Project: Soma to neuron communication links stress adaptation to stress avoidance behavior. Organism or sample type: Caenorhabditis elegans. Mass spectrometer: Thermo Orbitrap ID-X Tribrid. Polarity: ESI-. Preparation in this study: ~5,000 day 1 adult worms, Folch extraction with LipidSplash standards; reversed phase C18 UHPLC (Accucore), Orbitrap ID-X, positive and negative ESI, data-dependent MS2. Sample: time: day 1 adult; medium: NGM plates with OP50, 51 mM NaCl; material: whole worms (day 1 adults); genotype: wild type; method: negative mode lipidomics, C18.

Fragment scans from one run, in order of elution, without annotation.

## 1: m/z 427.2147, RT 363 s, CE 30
[59.014,6%], [141.980,3%], [427.216,100%]

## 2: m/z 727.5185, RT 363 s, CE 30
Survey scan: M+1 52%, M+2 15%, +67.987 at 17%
[77.004,8%], [359.153,100%], [427.214,59%], [443.246,36%], [536.206,8%], [688.465,8%]

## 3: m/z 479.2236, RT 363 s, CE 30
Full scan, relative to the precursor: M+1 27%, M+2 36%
[53.319,100%], [64.079,98%], [88.598,95%], [302.473,94%], [367.497,100%]

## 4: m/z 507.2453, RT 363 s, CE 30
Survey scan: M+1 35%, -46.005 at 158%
[61.988,100%], [73.969,23%], [175.042,20%], [265.853,20%], [269.086,19%], [408.669,20%]

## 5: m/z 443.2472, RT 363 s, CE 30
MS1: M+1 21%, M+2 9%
[359.153,100%], [360.155,3%], [427.216,57%], [428.218,2%], [443.247,6%]

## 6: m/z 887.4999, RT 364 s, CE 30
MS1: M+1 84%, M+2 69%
[159.085,8%], [340.740,7%], [359.154,100%], [427.216,66%], [443.245,32%], [472.872,7%], [804.088,8%]

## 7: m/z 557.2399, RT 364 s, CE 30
[68.995,18%], [112.986,100%], [304.365,14%], [335.020,15%]

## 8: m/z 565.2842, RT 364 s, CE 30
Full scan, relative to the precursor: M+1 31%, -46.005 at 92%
[121.029,100%], [315.910,17%], [359.153,34%], [427.217,36%], [443.252,19%], [506.310,17%]

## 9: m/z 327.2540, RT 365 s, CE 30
[59.014,36%], [113.061,22%], [309.246,30%], [327.258,100%]

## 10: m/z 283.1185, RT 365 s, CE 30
[282.251,1%], [283.199,1%], [283.264,100%], [283.347,1%]

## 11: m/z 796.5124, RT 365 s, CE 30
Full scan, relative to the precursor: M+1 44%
[161.960,27%], [234.268,25%], [275.208,25%], [281.251,100%], [283.266,59%], [287.202,38%], [292.736,25%], [301.218,58%], [317.213,56%], [431.731,26%], [762.973,27%], [780.446,27%], [796.518,55%]

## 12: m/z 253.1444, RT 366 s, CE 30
[209.154,100%]

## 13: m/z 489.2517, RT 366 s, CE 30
[59.014,100%], [83.062,35%], [87.009,63%], [108.949,44%], [136.069,47%], [143.070,51%], [359.155,68%], [427.216,53%]

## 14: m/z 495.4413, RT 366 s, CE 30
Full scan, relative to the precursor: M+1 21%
[59.014,9%], [70.536,8%], [90.450,9%], [109.443,9%], [162.662,8%], [175.287,10%], [199.371,8%], [246.263,10%], [495.445,100%]

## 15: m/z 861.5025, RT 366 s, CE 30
[168.044,17%], [257.227,16%], [258.231,24%], [259.234,14%], [275.202,95%], [276.204,100%], [277.208,48%], [278.210,22%], [281.252,13%], [301.217,82%], [302.221,92%], [303.223,73%], [317.293,13%], [451.386,13%], [786.492,18%], [787.502,30%]

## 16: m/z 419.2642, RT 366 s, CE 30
[54.010,26%], [57.038,27%], [59.014,100%], [97.066,46%], [113.061,48%], [138.862,26%], [177.914,31%], [264.059,29%], [345.099,30%], [380.035,42%]

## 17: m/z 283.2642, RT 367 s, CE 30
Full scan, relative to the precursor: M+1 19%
[283.199,1%], [283.264,100%], [283.347,1%]

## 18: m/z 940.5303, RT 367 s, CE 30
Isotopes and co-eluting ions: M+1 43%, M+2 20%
[141.017,100%], [173.787,2%], [236.004,2%], [259.734,2%], [275.204,4%], [301.219,4%], [423.062,2%]

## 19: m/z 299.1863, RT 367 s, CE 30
[59.014,67%], [87.009,56%], [143.070,25%], [281.213,29%], [299.189,100%]

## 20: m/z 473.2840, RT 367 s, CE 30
[59.014,26%], [81.111,6%], [87.009,8%], [402.792,6%], [473.284,100%]

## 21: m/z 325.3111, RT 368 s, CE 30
[87.009,11%], [159.932,12%], [217.962,11%], [314.154,11%], [325.313,100%]

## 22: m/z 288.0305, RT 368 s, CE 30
[59.014,100%], [163.987,2%], [185.963,5%], [203.972,11%], [227.973,12%], [228.982,4%]

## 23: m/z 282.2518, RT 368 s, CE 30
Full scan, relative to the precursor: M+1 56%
[52.800,7%], [80.181,6%], [83.050,8%], [102.248,6%], [201.760,7%], [282.252,100%]

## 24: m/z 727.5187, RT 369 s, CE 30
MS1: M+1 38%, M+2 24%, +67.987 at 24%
[359.154,100%], [427.214,48%], [443.250,59%]

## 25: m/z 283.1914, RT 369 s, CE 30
[283.199,1%], [283.264,100%], [283.347,1%]

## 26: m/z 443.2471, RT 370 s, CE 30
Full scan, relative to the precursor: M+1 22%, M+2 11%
[359.153,100%], [360.155,4%], [427.216,57%], [428.218,3%], [443.247,6%]

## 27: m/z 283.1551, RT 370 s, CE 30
[283.264,100%], [283.347,1%]

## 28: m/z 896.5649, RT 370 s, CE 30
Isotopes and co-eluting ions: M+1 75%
[96.960,16%], [168.043,8%], [217.160,18%], [224.070,9%], [271.208,17%], [281.249,100%], [282.251,7%], [313.214,10%], [315.197,11%]

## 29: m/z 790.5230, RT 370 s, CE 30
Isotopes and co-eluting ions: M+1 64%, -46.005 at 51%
[283.263,100%], [291.196,37%], [453.996,17%], [672.902,20%], [683.637,22%], [708.861,20%]

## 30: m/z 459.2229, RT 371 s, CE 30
[59.014,100%], [87.009,27%], [154.861,30%], [283.265,85%], [302.974,27%], [459.229,72%]

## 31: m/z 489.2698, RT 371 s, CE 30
[59.014,100%], [87.009,61%], [176.045,30%]

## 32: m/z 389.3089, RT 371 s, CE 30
[59.014,100%], [87.009,12%], [113.060,7%], [245.823,6%]

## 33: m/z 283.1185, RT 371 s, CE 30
[283.183,1%], [283.199,1%], [283.264,100%], [283.347,1%]

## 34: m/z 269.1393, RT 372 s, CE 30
[225.151,95%], [269.141,100%]

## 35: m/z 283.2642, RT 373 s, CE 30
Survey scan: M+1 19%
[283.182,1%], [283.198,1%], [283.264,100%], [283.329,1%], [283.347,1%]

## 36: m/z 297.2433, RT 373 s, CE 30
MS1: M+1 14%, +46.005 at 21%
[59.014,5%], [297.244,100%]

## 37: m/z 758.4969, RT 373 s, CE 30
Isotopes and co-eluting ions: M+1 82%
[269.250,86%], [277.218,43%], [279.234,40%], [283.264,45%], [291.196,51%], [293.214,100%], [309.207,41%], [311.223,45%], [571.682,37%], [758.505,59%]

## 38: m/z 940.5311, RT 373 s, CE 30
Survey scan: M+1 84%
[98.585,16%], [118.838,14%], [141.017,100%], [168.748,14%], [523.179,15%]

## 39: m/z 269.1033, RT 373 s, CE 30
[57.035,88%], [59.014,72%], [72.993,100%], [77.038,55%], [100.948,60%], [163.854,67%], [269.105,92%]

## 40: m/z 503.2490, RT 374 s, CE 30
[59.014,100%], [61.988,38%], [87.009,41%], [243.771,35%], [381.962,34%], [392.784,37%]

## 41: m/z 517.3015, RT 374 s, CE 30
[59.014,100%], [61.988,69%], [79.018,63%], [94.960,57%], [113.062,70%], [197.946,56%]

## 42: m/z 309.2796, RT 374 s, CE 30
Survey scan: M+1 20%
[193.963,1%], [309.280,100%]

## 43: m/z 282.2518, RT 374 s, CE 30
[70.813,7%], [70.818,20%], [76.846,7%], [116.193,7%], [127.851,7%], [282.252,100%]

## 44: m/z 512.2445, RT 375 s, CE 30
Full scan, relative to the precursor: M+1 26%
[57.081,10%], [59.014,65%], [61.988,27%], [92.906,8%], [283.264,100%], [393.668,9%], [512.247,18%]

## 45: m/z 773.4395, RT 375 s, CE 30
[140.013,15%], [195.140,8%], [196.039,10%], [223.135,23%], [224.137,7%], [277.218,45%], [278.221,7%], [281.249,78%], [282.252,40%], [283.264,20%], [293.213,100%], [294.216,59%], [301.217,43%], [309.209,14%], [310.211,8%], [483.788,7%], [685.436,10%], [773.451,11%]

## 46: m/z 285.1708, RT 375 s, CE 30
[59.014,100%], [285.171,38%]

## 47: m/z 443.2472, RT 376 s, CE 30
[59.014,49%], [59.978,19%], [118.142,18%], [160.893,19%], [254.265,16%], [283.265,25%], [359.155,100%], [427.220,39%]

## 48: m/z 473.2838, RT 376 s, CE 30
[59.014,26%], [87.009,7%], [136.144,4%], [150.829,5%], [473.283,100%]

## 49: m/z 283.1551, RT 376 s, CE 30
[283.183,1%], [283.198,1%], [283.264,100%], [283.329,1%], [283.347,1%]

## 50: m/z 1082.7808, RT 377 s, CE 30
[166.046,11%], [275.202,41%], [283.264,100%], [301.219,22%], [400.256,13%], [454.173,11%], [784.498,19%]

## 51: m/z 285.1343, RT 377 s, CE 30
[284.185,1%], [284.268,100%], [284.351,1%], [285.206,1%], [285.271,36%]

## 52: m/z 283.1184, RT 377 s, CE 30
[283.183,1%], [283.264,100%], [283.330,1%], [283.347,1%]

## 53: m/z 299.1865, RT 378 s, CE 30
[53.062,28%], [59.014,91%], [87.009,70%], [113.060,44%], [217.003,30%], [299.189,100%]

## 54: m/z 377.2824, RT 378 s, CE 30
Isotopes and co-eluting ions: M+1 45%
[56.069,36%], [59.014,100%], [77.903,42%], [97.066,46%], [99.045,44%], [146.011,44%]

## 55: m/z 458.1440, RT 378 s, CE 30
[55.957,16%], [59.014,28%], [61.988,28%], [362.701,15%], [426.154,100%]

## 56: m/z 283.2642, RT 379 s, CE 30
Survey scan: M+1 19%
[283.183,1%], [283.264,100%], [283.346,1%]

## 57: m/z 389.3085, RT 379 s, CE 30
[59.014,100%], [73.940,6%], [87.009,8%], [153.806,6%]

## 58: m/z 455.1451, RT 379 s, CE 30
[59.014,100%], [104.028,36%], [104.874,38%], [147.913,38%], [281.107,40%], [297.978,55%], [423.160,75%]

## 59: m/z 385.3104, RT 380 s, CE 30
[59.014,100%], [113.061,55%], [126.016,37%], [385.314,96%]

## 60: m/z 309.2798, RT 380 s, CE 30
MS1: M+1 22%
[309.185,1%], [309.280,100%], [309.374,1%]

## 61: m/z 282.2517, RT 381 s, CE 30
[148.970,6%], [191.245,6%], [282.252,100%]

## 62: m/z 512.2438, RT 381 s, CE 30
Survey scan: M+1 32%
[59.014,100%], [61.988,49%], [283.265,89%], [498.891,39%]

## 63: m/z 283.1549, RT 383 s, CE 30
[283.264,100%], [283.330,1%], [283.347,1%]

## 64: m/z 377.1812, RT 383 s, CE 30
[51.548,45%], [54.229,45%], [57.035,68%], [59.014,100%], [68.234,48%], [184.488,48%]

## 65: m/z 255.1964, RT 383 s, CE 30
[173.044,6%], [255.197,100%]

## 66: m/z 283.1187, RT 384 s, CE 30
[283.264,100%], [283.346,1%]

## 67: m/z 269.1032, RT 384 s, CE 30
[81.997,100%], [104.015,78%]

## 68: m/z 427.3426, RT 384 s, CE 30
[59.014,100%], [104.115,32%], [298.773,36%], [427.339,69%]

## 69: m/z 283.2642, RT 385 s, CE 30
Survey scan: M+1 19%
[283.198,1%], [283.264,100%], [283.347,1%]

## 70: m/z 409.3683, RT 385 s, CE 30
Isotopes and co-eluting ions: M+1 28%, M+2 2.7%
[409.369,100%]

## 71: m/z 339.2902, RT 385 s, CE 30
[179.553,10%], [304.564,12%], [339.287,100%]

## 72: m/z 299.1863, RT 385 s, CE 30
[59.014,48%], [87.009,52%], [113.061,34%], [217.004,78%], [280.352,35%], [299.189,100%]

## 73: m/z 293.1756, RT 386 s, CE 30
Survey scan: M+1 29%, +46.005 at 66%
[137.124,40%], [152.164,40%], [193.160,100%], [249.187,65%], [293.178,62%]

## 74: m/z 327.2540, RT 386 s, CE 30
[59.014,40%], [119.865,22%], [132.902,26%], [202.212,21%], [203.024,20%], [309.243,26%], [317.307,21%], [327.258,100%]
